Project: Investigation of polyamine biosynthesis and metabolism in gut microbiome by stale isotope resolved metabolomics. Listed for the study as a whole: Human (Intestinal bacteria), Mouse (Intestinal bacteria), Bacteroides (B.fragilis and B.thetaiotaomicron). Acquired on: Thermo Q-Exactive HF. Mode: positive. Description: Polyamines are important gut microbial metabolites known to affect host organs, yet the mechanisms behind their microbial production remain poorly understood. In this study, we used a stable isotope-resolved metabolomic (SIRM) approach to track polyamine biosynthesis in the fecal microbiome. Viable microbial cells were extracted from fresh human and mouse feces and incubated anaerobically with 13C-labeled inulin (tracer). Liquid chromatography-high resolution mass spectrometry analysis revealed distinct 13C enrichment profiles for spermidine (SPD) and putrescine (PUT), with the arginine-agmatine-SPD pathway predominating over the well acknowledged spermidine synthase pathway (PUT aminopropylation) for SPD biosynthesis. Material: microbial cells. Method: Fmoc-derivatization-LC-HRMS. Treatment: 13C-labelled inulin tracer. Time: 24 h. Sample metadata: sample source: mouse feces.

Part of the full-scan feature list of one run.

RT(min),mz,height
19.24,137.132,1.1e6
19.24,83.086,7.7e5
19.27,87.081,8.8e5
19.27,97.102,6.9e5
19.27,149.045,5.6e5
19.27,139.112,1.3e6
19.28,130.154,6.5e5
19.29,130.966,8.6e5
19.30,130.008,1.2e6
19.31,83.086,8.0e5
19.32,120.024,1.2e6
19.32,98.512,1.0e6
19.32,130.123,5.3e5
19.33,139.112,1.5e6
19.33,149.045,5.5e5
19.33,91.039,1.8e6
19.33,130.154,7.1e5
19.34,79.055,2.0e6
19.35,149.045,5.3e5
19.36,130.155,6.4e5
19.36,130.966,9.9e5
19.36,148.977,5.4e5
19.36,130.123,5.1e5
19.37,120.024,1.4e6
19.37,143.039,7.8e5
19.37,80.050,1.0e6
19.38,224.062,9.7e5
19.38,149.045,6.5e5
19.39,106.992,7.0e5
19.39,79.055,2.0e6
19.39,139.112,1.4e6
19.39,87.081,9.2e5
19.40,120.024,1.2e6
19.40,148.977,5.2e5
19.41,137.060,5.8e5
19.42,130.008,1.2e6
19.45,88.113,7.6e5
19.45,130.154,6.5e5
19.47,85.065,9.6e5
19.47,87.081,8.4e5
19.48,130.008,1.2e6
19.48,129.127,9.1e5
19.48,121.101,8.5e5
19.48,97.102,7.1e5
19.48,109.101,5.2e5
19.48,83.086,7.9e5
19.48,106.992,7.3e5
19.48,301.058,6.4e5
19.48,373.097,6.4e5
19.49,108.053,9.1e5
19.49,111.117,5.7e5
19.49,101.096,1.8e6
19.49,87.045,6.4e5
19.51,130.966,9.4e5
19.51,136.021,1.8e6
19.51,120.024,1.3e6
19.52,150.027,9.1e5
19.52,102.128,1.5e6
19.52,130.154,6.9e5
19.54,128.951,1.6e6
19.54,139.112,1.4e6
19.55,149.977,6.4e5
19.56,137.060,6.0e5
19.56,149.045,5.8e5
19.59,115.112,1.3e6
19.59,130.008,1.1e6
19.59,116.053,1.7e6
19.60,98.512,8.3e5
19.60,81.070,2.0e6
19.61,149.045,5.5e5
19.62,102.128,1.4e6
19.62,87.081,8.2e5
19.63,130.008,1.1e6
19.64,149.045,5.6e5
19.64,79.055,2.1e6
19.64,136.021,1.6e6
19.64,139.112,1.5e6
19.64,121.101,8.9e5
19.65,85.065,9.5e5
19.65,83.086,7.8e5
19.65,106.992,6.8e5
19.65,149.977,6.2e5
19.67,130.008,1.1e6
19.67,149.045,5.7e5
19.68,91.039,1.9e6
19.68,102.128,1.4e6
19.68,120.024,1.4e6
19.68,130.966,8.6e5
19.68,88.113,7.9e5
19.68,143.039,7.2e5
19.68,102.013,6.9e5
19.68,130.154,7.0e5
19.70,130.154,7.0e5
19.70,100.084,5.2e5
19.71,130.008,1.2e6
19.71,87.045,6.0e5
19.72,106.992,6.9e5
19.73,87.081,8.3e5
19.73,88.076,5.3e5
19.73,128.951,1.5e6
